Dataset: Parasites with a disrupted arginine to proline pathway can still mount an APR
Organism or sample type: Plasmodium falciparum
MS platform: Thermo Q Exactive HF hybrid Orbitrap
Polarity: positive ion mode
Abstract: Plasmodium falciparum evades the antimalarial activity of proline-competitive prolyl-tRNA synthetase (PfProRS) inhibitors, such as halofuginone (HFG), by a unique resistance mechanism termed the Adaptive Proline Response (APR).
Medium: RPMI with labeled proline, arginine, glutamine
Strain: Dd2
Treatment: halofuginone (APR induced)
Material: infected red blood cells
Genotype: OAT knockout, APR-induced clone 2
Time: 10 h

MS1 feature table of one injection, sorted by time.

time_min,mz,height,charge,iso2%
11.33,102.128,7.7e5,-,-
11.33,206.055,3.8e5,-,-
11.34,129.102,1.4e6,1,-
11.34,196.170,3.4e6,-,-
11.34,172.133,9.7e5,-,-
11.34,124.087,5.8e5,-,-
11.34,199.189,5.7e5,1,-
11.35,100.076,3.1e6,-,-
11.35,74.096,2.1e6,-,-
11.35,125.986,1.8e6,-,-
11.35,130.159,8.2e5,-,-
11.35,129.139,3.1e6,-,-
11.36,185.077,1.4e6,-,-
11.36,141.000,7.3e5,-,-
11.36,118.065,6.3e5,-,-
11.36,199.189,6.0e5,-,-
11.37,100.076,3.2e6,-,-
11.37,74.096,2.0e6,-,-
11.37,187.225,1.4e6,-,-
11.37,147.162,6.4e5,-,-
11.37,129.102,9.4e5,-,-
11.38,125.986,1.6e6,-,-
11.38,112.112,8.6e5,-,-
11.39,158.027,2.2e6,-,-
11.39,216.085,1.4e6,-,-
11.39,124.087,5.5e5,-,-
11.40,196.170,3.2e6,1,-
11.40,147.162,5.8e5,-,-
11.40,184.068,4.0e5,-,-
11.41,130.159,8.1e5,-,-
11.41,118.065,6.0e5,-,-
11.42,84.960,7.0e5,-,-
11.42,72.081,5.8e5,-,-
11.42,185.077,3.7e6,-,-
11.42,129.139,2.9e6,-,-
11.42,125.986,1.7e6,-,-
11.42,216.085,1.3e6,-,-
11.43,147.162,6.1e5,-,-
11.43,74.096,2.1e6,-,-
11.44,163.133,3.9e5,-,-
11.44,196.170,3.1e6,-,-
11.45,196.170,3.1e6,-,-
11.45,130.159,7.9e5,-,-
11.45,118.065,6.2e5,-,-
11.46,102.128,7.7e5,-,-
11.47,158.027,2.3e6,-,-
11.47,141.000,7.8e5,-,-
11.48,141.000,7.6e5,-,-
11.48,112.112,7.5e5,-,-
11.49,206.055,3.3e6,1,1
11.49,367.139,1.8e6,-,-
11.49,389.121,8.6e5,-,-
11.49,124.087,5.5e5,-,-
11.50,147.169,3.4e6,-,-
11.50,129.139,2.7e6,-,-
11.50,72.081,5.3e5,-,-
11.51,196.170,3.4e6,-,-
11.51,118.086,1.3e6,-,-
11.52,100.076,3.3e6,-,-
11.52,172.133,1.1e6,-,-
11.52,158.027,2.1e6,-,-
11.52,118.065,6.5e5,-,-
11.52,279.093,1.5e6,-,-
11.52,184.069,5.1e5,-,-
11.53,185.077,3.8e6,-,-
11.54,158.027,2.3e6,-,-
11.55,184.069,6.4e5,-,-
11.55,118.086,1.2e6,-,-
11.55,72.081,5.4e5,-,-
11.56,185.077,3.4e6,-,-
11.56,100.076,3.2e6,-,-
11.56,125.986,1.8e6,-,-
11.56,167.013,7.0e5,-,-
11.56,196.170,3.3e6,1,-
11.57,84.960,6.8e5,-,-
11.57,72.081,5.8e5,-,-
11.57,129.139,2.9e6,-,-
11.57,118.086,1.4e6,-,-
11.57,172.133,1.0e6,-,-
11.57,112.112,8.6e5,-,-
11.57,102.128,8.4e5,-,-
11.57,130.159,7.4e5,-,-
11.57,179.630,4.0e5,-,-
11.58,184.078,4.1e5,-,-
11.59,197.173,4.3e5,-,-
11.59,158.027,2.3e6,-,-
11.60,118.066,5.4e5,-,-
11.60,196.170,3.1e6,-,-
11.60,125.986,1.8e6,-,-
11.60,130.159,7.8e5,-,-
11.60,124.087,6.6e5,-,-
11.61,72.081,5.5e5,-,-
11.61,141.000,8.1e5,-,-
11.62,216.085,1.5e6,-,-
11.62,112.112,8.1e5,-,-
11.62,147.162,6.7e5,-,-
11.63,158.027,2.2e6,-,-
11.63,74.096,2.1e6,-,-
11.63,84.960,6.8e5,-,-
11.63,72.081,5.3e5,-,-
11.63,196.170,3.1e6,-,-
11.63,357.249,3.0e6,1,-
11.63,185.077,2.3e6,-,-
11.63,118.086,1.3e6,-,-
11.63,112.112,8.0e5,-,-
11.64,147.162,5.9e5,-,-
11.65,147.168,3.7e6,-,-
11.65,129.139,2.8e6,-,-
11.65,125.986,1.6e6,-,-
11.65,158.027,1.9e6,-,-
11.65,279.093,1.6e6,-,-
11.66,102.128,7.8e5,-,-
11.66,112.112,8.5e5,-,-
11.66,172.133,7.7e5,-,-
11.66,216.085,1.2e6,-,-
11.66,194.154,3.7e5,-,-
11.67,187.225,1.4e6,-,-
11.67,489.114,1.3e6,-,-
11.67,147.162,5.7e5,-,-
11.68,118.065,6.2e5,-,-
11.69,158.027,2.1e6,-,-
11.69,100.076,3.1e6,-,-
11.69,124.087,5.9e5,-,-
11.70,279.093,1.5e6,-,-
11.70,187.225,1.4e6,-,-
11.70,130.159,7.7e5,-,-
11.70,179.630,6.8e5,-,-
11.70,184.076,6.1e5,-,-
11.70,196.170,3.4e6,-,-
11.70,185.077,1.8e6,-,-
11.70,187.225,1.6e6,-,-
11.70,118.086,1.4e6,-,-
11.70,167.013,7.2e5,-,-
11.70,199.189,5.8e5,1,-
11.70,72.081,5.4e5,-,-
11.72,216.085,1.4e6,-,-
11.72,141.000,8.4e5,-,-
11.72,100.076,3.2e6,-,-
11.72,158.027,2.4e6,-,-
11.72,84.960,7.7e5,-,-
11.73,74.096,1.9e6,-,-
11.73,72.081,5.5e5,-,-
11.73,179.128,1.2e6,2,-
11.73,147.162,6.3e5,-,-
11.73,158.027,2.3e6,-,-
11.74,125.986,1.6e6,-,-
11.74,118.065,7.1e5,-,-
11.75,147.162,5.4e5,-,-
11.75,158.027,2.7e6,-,-
11.75,141.000,9.6e5,-,-
11.77,129.139,2.7e6,-,-
11.77,74.096,2.1e6,-,-
11.77,163.133,4.1e5,-,-
11.77,158.027,2.3e6,-,-
11.77,199.189,6.0e5,-,-
11.77,118.086,1.3e6,-,-
11.77,206.055,7.8e5,-,-
11.78,179.128,5.3e5,-,-
11.78,124.087,4.8e5,-,-
11.79,129.139,2.6e6,-,-
11.79,130.159,7.7e5,-,-
11.79,167.013,6.2e5,-,-
11.79,72.081,4.9e5,-,-
11.79,100.076,3.1e6,-,-
11.79,74.096,2.0e6,-,-
11.79,118.086,1.3e6,-,-
11.80,158.027,2.3e6,-,-
11.80,102.128,7.1e5,-,-
11.80,197.173,4.0e5,1,-
11.80,216.085,1.6e6,-,-
11.80,84.960,7.1e5,-,-
11.80,118.065,6.2e5,-,-
11.81,146.162,3.7e5,-,-
11.82,147.162,4.8e5,-,-
11.83,141.000,7.4e5,-,-
11.83,124.087,5.7e5,-,-
11.83,206.055,5.3e5,-,-
11.83,214.093,4.3e5,-,-
11.84,125.986,1.6e6,-,-
11.84,197.173,4.5e5,1,-
11.84,102.128,7.1e5,-,-
11.84,141.000,8.0e5,-,-
11.84,72.081,4.6e5,-,-
11.85,112.112,7.4e5,-,-
11.85,118.066,5.3e5,-,-
11.86,172.133,1.0e6,-,-
11.87,100.076,3.1e6,-,-
11.87,118.065,6.2e5,-,-
11.87,124.087,5.6e5,-,-
11.87,74.096,2.0e6,-,-
11.88,196.170,3.4e6,-,-
11.88,125.986,1.8e6,-,-
11.88,369.249,7.7e5,-,-
11.88,72.081,4.9e5,-,-
11.88,163.133,4.1e5,-,-
11.89,185.129,1.6e6,2,-
11.89,100.076,3.3e6,-,-
11.89,118.086,1.3e6,-,-
11.89,84.960,7.0e5,-,-
11.90,158.027,2.7e6,1,-
11.90,141.000,8.4e5,-,-
11.91,100.076,3.0e6,-,-
11.91,196.170,3.2e6,-,-
11.91,84.960,7.2e5,-,-
11.91,118.065,7.1e5,-,-
11.91,172.133,9.7e5,-,-
11.92,102.128,7.1e5,-,-
11.92,124.087,5.3e5,-,-
11.92,129.139,2.3e6,-,-
11.92,197.173,4.4e5,1,-
11.93,141.000,8.8e5,-,-
11.93,118.065,5.4e5,-,-
11.93,185.077,4.7e5,-,-
11.94,129.139,2.4e6,-,-
11.94,187.225,1.6e6,-,-
11.94,84.960,6.8e5,-,-
11.94,197.173,4.5e5,-,-
11.94,102.128,7.2e5,-,-
11.94,147.162,4.6e5,-,-
11.95,74.096,2.1e6,-,-
11.95,158.027,2.4e6,-,-
11.95,141.000,9.0e5,-,-
11.97,167.013,5.6e5,-,-
11.97,100.076,3.1e6,-,-
11.97,125.986,1.7e6,-,-
11.97,72.081,5.3e5,-,-
11.97,124.087,5.3e5,-,-
11.98,112.112,8.1e5,-,-
11.98,147.162,6.1e5,-,-
11.98,118.065,6.1e5,-,-
11.98,163.133,3.7e5,-,-
11.98,100.076,3.0e6,-,-
11.99,279.093,1.6e6,-,-
11.99,124.087,5.3e5,-,-
11.99,84.960,6.9e5,-,-
11.99,185.128,4.2e5,-,-
12.00,130.159,8.0e5,-,-
12.00,473.119,6.1e5,1,-
12.00,158.027,2.3e6,-,-
12.00,172.133,1.1e6,-,-
12.00,199.189,6.0e5,-,-
12.01,74.096,1.8e6,-,-
12.01,129.139,2.3e6,-,-
12.01,167.013,6.0e5,-,-
12.01,172.133,9.7e5,-,-
12.02,199.189,4.9e5,-,-
12.03,124.087,5.1e5,-,-
12.03,197.173,3.7e5,1,-
12.03,125.986,1.5e6,-,-
12.03,147.162,5.0e5,-,-
12.03,163.133,3.7e5,-,-
12.04,167.013,5.7e5,-,-
12.04,118.086,1.4e6,-,-
12.04,130.159,7.7e5,-,-
12.04,112.112,6.6e5,-,-
12.05,158.027,2.8e6,-,-
12.05,216.085,1.6e6,-,-
12.05,100.076,3.1e6,-,-
12.05,141.000,8.3e5,-,-
12.05,199.189,5.8e5,-,-
12.07,214.092,4.2e5,-,-
12.08,84.960,6.5e5,-,-
12.08,118.066,5.9e5,-,-
12.09,130.159,7.7e5,-,-
12.09,100.076,3.0e6,-,-
12.09,74.096,1.7e6,-,-
12.09,172.133,9.8e5,-,-
12.10,102.128,6.8e5,-,-
12.10,112.112,6.4e5,-,-
12.10,167.013,5.5e5,-,-
12.10,124.087,5.4e5,-,-
12.10,100.076,3.3e6,-,-
12.10,129.139,2.0e6,-,-
12.10,74.096,1.8e6,-,-
12.10,118.065,6.4e5,-,-
12.10,163.133,4.2e5,-,-
12.11,216.085,1.5e6,-,-
12.11,141.000,8.4e5,-,-
12.12,74.096,2.0e6,-,-
12.12,102.128,6.8e5,-,-
12.12,147.162,4.8e5,-,-
12.12,72.081,4.5e5,-,-
12.12,118.086,1.2e6,-,-
12.12,199.189,6.1e5,-,-
12.12,167.013,5.2e5,-,-
12.12,147.168,2.8e6,-,-
12.12,112.112,6.8e5,-,-
12.12,118.065,6.4e5,-,-
12.13,216.085,1.4e6,-,-
12.13,141.000,7.8e5,-,-
12.14,72.081,4.7e5,-,-
12.15,167.013,5.6e5,-,-
12.15,124.087,5.6e5,-,-
12.16,100.076,3.2e6,-,-
12.16,129.139,2.2e6,-,-
12.16,279.093,1.5e6,-,-
12.16,172.133,1.1e6,-,-
12.16,147.162,5.1e5,-,-
12.16,196.170,3.2e6,1,1
12.16,125.986,1.6e6,-,-
12.16,158.027,1.9e6,-,-
12.16,74.096,1.9e6,-,-
12.16,216.085,1.2e6,-,-
12.16,130.159,8.2e5,-,-
12.16,84.960,7.1e5,-,-
12.16,141.000,7.0e5,-,-
12.16,102.128,6.9e5,-,-
12.16,167.013,5.9e5,-,-
12.16,124.087,5.1e5,-,-
12.17,147.162,4.9e5,-,-
12.18,130.159,7.9e5,-,-
12.18,112.112,6.2e5,-,-
12.18,72.081,4.7e5,-,-
12.19,74.096,1.7e6,-,-
12.19,216.085,1.3e6,-,-
12.19,141.000,7.6e5,-,-
12.20,74.096,1.8e6,-,-
12.21,187.225,1.4e6,-,-
12.21,72.081,4.5e5,-,-
12.21,102.128,7.0e5,-,-
12.21,124.087,5.0e5,-,-
12.22,158.027,2.3e6,-,-
12.22,129.139,2.1e6,-,-
12.22,141.000,8.4e5,-,-
12.22,118.065,6.2e5,-,-
12.23,125.986,1.7e6,-,-
12.23,147.162,4.7e5,-,-
12.23,147.162,4.6e5,-,-
12.24,100.076,3.1e6,-,-
12.24,147.168,2.8e6,-,-
12.24,129.139,2.1e6,-,-
12.25,196.170,3.4e6,-,-
12.25,279.093,1.6e6,-,-
12.25,172.133,1.0e6,-,-
12.25,167.013,5.9e5,-,-
12.25,124.087,5.4e5,-,-
12.25,216.085,1.3e6,-,-
12.25,141.000,8.0e5,-,-
12.25,130.159,8.0e5,-,-
12.25,214.093,5.0e5,1,-
12.26,100.076,3.3e6,-,-
12.26,231.116,8.3e5,-,-
12.26,112.112,6.3e5,-,-
12.26,129.139,1.9e6,-,-
12.26,74.096,1.8e6,-,-
12.26,199.189,5.9e5,-,-
12.26,163.133,3.8e5,-,-
12.26,118.086,1.3e6,-,-
12.27,158.027,2.5e6,-,-
12.27,125.986,1.5e6,-,-
12.27,118.065,6.1e5,-,-
12.27,74.096,1.8e6,-,-
12.27,130.159,8.0e5,-,-
12.27,197.173,4.5e5,1,-
12.27,72.081,4.4e5,-,-
12.28,102.128,6.9e5,-,-
12.28,199.189,5.9e5,-,-
12.28,124.087,5.6e5,-,-
12.28,147.162,4.2e5,-,-
12.29,112.112,6.2e5,-,-
12.29,141.001,5.8e5,-,-
12.30,216.085,1.4e6,-,-
12.30,74.096,1.7e6,-,-
12.30,197.173,3.9e5,-,-
12.31,84.960,6.8e5,-,-
12.31,118.065,6.0e5,-,-
12.31,129.139,1.9e6,-,-
12.32,184.073,2.8e6,-,-
12.32,118.086,1.2e6,-,-
12.32,144.982,3.6e5,1,-
12.33,118.065,6.2e5,-,-
12.33,112.112,6.0e5,-,-
12.33,279.093,1.5e6,-,-
12.33,130.159,7.9e5,-,-
12.33,147.162,4.4e5,-,-
12.33,163.133,4.0e5,-,-
12.34,100.076,3.1e6,-,-
12.34,147.168,2.7e6,-,-
12.34,84.960,5.7e5,-,-
12.35,197.173,4.3e5,1,-
12.35,112.112,5.5e5,-,-
12.35,72.081,4.3e5,-,-
12.36,74.096,1.9e6,-,-
12.36,102.128,7.1e5,-,-
12.37,100.076,3.0e6,-,-
12.37,118.086,1.2e6,-,-
12.37,130.159,8.1e5,-,-
12.37,118.066,5.5e5,-,-
12.37,129.139,2.1e6,-,-
12.37,167.013,5.5e5,-,-
12.37,124.087,5.3e5,-,-
12.38,141.959,4.0e5,-,-
12.39,158.027,2.7e6,-,-
12.39,216.085,1.6e6,-,-
12.39,141.000,9.5e5,-,-
12.39,130.159,7.9e5,-,-
12.39,100.076,3.1e6,-,-
12.39,279.093,1.7e6,-,-
12.39,125.986,1.7e6,-,-
12.39,118.086,1.2e6,-,-
